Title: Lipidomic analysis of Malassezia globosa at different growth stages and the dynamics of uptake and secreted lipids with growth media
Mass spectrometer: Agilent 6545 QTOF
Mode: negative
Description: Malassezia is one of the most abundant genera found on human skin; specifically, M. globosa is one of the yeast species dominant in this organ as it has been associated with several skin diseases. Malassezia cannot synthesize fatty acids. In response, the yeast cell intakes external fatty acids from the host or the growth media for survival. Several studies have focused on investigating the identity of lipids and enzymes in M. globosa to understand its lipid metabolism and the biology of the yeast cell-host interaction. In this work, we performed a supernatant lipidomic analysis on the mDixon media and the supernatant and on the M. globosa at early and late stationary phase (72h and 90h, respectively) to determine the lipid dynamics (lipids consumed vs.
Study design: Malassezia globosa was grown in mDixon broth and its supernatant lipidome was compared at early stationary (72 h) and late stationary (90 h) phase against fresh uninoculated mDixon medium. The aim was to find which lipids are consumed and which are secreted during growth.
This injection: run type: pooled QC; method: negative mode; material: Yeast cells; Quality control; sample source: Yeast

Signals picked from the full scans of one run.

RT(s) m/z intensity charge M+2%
121 733.497 1.0e3 - -
121 388.531 1.0e3 - -
122 1182.862 2.7e3 - -
122 506.295 2.6e3 - -
122 1253.863 2.5e3 1 30
122 504.301 2.4e3 - -
122 489.303 2.4e3 1 -
122 509.291 1.8e3 1 103
122 303.201 1.7e3 1 -
122 462.292 1.6e3 - -
122 955.972 1.6e3 - -
122 549.303 1.5e3 - -
122 841.620 1.4e3 1 -
122 527.150 1.2e3 - -
122 524.290 1.1e3 - -
122 323.169 1.0e3 - -
122 821.536 3.2e3 1 -
122 505.291 3.1e3 - -
122 489.185 2.8e3 1 103
122 826.590 2.2e3 - -
122 491.211 1.6e3 - -
122 525.287 1.6e3 - -
122 577.303 1.5e3 - -
122 526.300 1.5e3 - -
122 777.521 1.4e3 - -
122 529.300 1.4e3 - -
122 554.301 1.4e3 - -
122 542.297 1.4e3 - -
122 799.574 1.4e3 1 -
122 879.581 1.3e3 - -
122 777.476 1.3e3 - -
122 480.219 1.3e3 - -
122 548.306 1.3e3 - -
122 1209.856 1.2e3 - -
122 777.631 1.2e3 - -
122 835.574 1.1e3 1 -
122 503.306 1.1e3 - -
122 667.463 1.1e3 - -
122 1213.817 2.6e3 1 37
122 532.296 2.2e3 - -
122 478.304 2.1e3 - -
122 553.298 2.0e3 - -
122 555.297 1.9e3 - -
122 1219.837 1.7e3 - -
122 831.560 1.4e3 1 -
122 1252.865 1.3e3 - -
122 473.270 1.1e3 - -
122 449.329 1.1e3 - -
122 541.299 1.1e3 - -
123 459.274 2.9e3 - -
123 480.302 2.8e3 - -
123 368.245 2.4e3 - -
123 498.289 2.3e3 1 -
123 341.199 1.7e3 - -
123 851.569 1.6e3 - -
123 1628.093 1.4e3 1 -
123 1312.287 1.2e3 - -
123 849.569 1.2e3 - -
123 525.153 1.2e3 - -
123 508.295 2.1e3 - -
123 850.572 1.5e3 - -
123 382.261 1.4e3 - -
123 477.305 1.3e3 - -
123 881.580 1.2e3 1 -
123 337.185 1.0e3 - -
123 1220.839 1.4e3 - -
123 689.447 1.4e3 1 -
124 457.274 2.7e3 - -
124 381.234 2.2e3 - -
124 132.013 1.9e3 - -
124 397.228 1.5e3 - -
124 381.249 1.1e3 - -
124 104.997 1.0e3 - -
124 476.264 1.8e3 - -
125 772.483 1.9e3 1 -
125 574.304 1.3e3 1 -
125 523.305 2.8e3 1 -
125 369.266 1.6e3 - -
125 496.286 1.2e3 - -
125 343.287 1.9e3 1 -
126 109.041 1.8e3 - -
128 969.008 1.1e3 - -
129 179.015 1.2e3 - -
130 447.313 2.3e3 1 -
132 982.990 2.9e3 1 -
132 285.228 1.2e3 - -
134 160.008 1.0e3 - -
135 449.329 2.3e3 - -
135 114.936 1.2e3 - -
135 225.796 1.1e3 - -
136 359.243 1.2e3 - -
137 243.198 1.1e3 - -
137 155.874 1.2e3 - -
138 353.202 1.4e3 - -
138 1053.868 1.0e3 - -
139 132.013 1.6e3 - -
139 146.965 1.0e3 - -
140 233.155 1.2e3 - -
140 169.834 2.7e3 - -
141 283.265 3.2e3 - -
141 167.836 1.8e3 - -
141 107.025 1.3e3 - -
142 221.800 1.0e3 - -
143 223.798 1.6e3 - -
144 157.872 1.4e3 - -
145 271.229 2.4e3 - -
145 171.832 1.5e3 - -
145 1055.867 1.0e3 - -
146 116.025 1.6e3 - -
146 106.042 1.0e3 - -
146 419.281 1.6e3 - -
146 243.197 1.4e3 - -
147 417.266 1.4e3 - -
147 326.189 1.2e3 - -
149 397.228 1.0e3 - -
149 119.025 1.2e3 - -
149 146.967 1.1e3 - -
150 220.027 1.2e3 - -
150 334.240 2.0e3 - -
151 293.180 2.8e3 1 -
151 295.229 1.5e3 - -
153 109.040 1.7e3 - -
154 419.281 1.8e3 - -
154 895.605 1.2e3 1 -
155 838.584 1.5e3 1 -
155 129.021 1.0e3 - -
155 204.017 1.8e3 - -
157 955.971 1.7e3 - -
157 116.025 1.6e3 - -
157 180.923 1.1e3 - -
159 220.028 1.2e3 - -
160 243.197 2.2e3 - -
161 221.024 1.0e3 - -
162 299.224 1.0e3 - -
163 360.256 2.1e3 1 -
163 298.240 1.6e3 - -
163 138.860 1.1e3 - -
165 293.213 1.0e3 - -
168 177.016 1.4e3 - -
169 176.020 1.1e3 - -
170 447.276 1.1e3 - -
170 360.257 1.0e3 - -
171 157.016 1.2e3 - -
172 464.293 1.7e3 - -
172 109.041 1.4e3 - -
172 533.277 1.7e3 - -
172 421.228 1.3e3 - -
172 130.996 1.1e3 - -
172 297.245 1.9e3 - -
172 580.123 1.4e3 1 97
172 506.298 1.1e3 - -
172 340.204 1.1e3 - -
172 561.289 1.1e3 - -
172 182.989 1.1e3 - -
172 534.292 1.1e3 - -
172 312.173 1.0e3 - -
173 339.201 2.8e3 - -
173 311.170 2.7e3 - -
173 139.007 2.2e3 - -
173 420.324 2.1e3 - -
173 507.295 1.9e3 1 73
173 293.180 1.6e3 - -
173 462.293 1.6e3 - -
173 487.269 1.5e3 - -
173 269.213 1.3e3 - -
173 861.552 1.3e3 - -
173 384.256 2.5e3 1 -
173 533.289 1.5e3 - -
173 865.567 1.0e3 - -
178 201.022 1.0e3 - -
178 219.029 1.0e3 - -
180 797.560 1.4e3 - -
181 798.562 1.1e3 - -
181 116.025 1.2e3 - -
181 105.017 1.0e3 - -
182 499.094 1.1e3 - -
182 361.258 2.4e3 - -
182 223.798 1.6e3 - -
182 404.245 1.0e3 - -
183 369.277 1.7e3 - -
184 342.267 1.7e3 - -
185 854.580 1.8e3 1 -
187 179.014 1.1e3 - -
187 130.997 1.2e3 - -
187 797.559 1.1e3 - -
188 433.297 1.6e3 1 -
188 221.025 1.0e3 - -
189 1055.867 1.1e3 - -
191 339.201 3.0e3 - -
191 1053.869 1.0e3 - -
191 250.146 2.7e3 - -
191 257.213 1.9e3 1 -
192 132.014 1.7e3 - -
192 340.205 1.1e3 - -
194 220.027 1.4e3 - -
194 249.021 1.1e3 - -
196 336.256 3.2e3 - -
198 297.245 2.7e3 - -
198 257.212 1.2e3 - -
198 325.259 1.1e3 - -
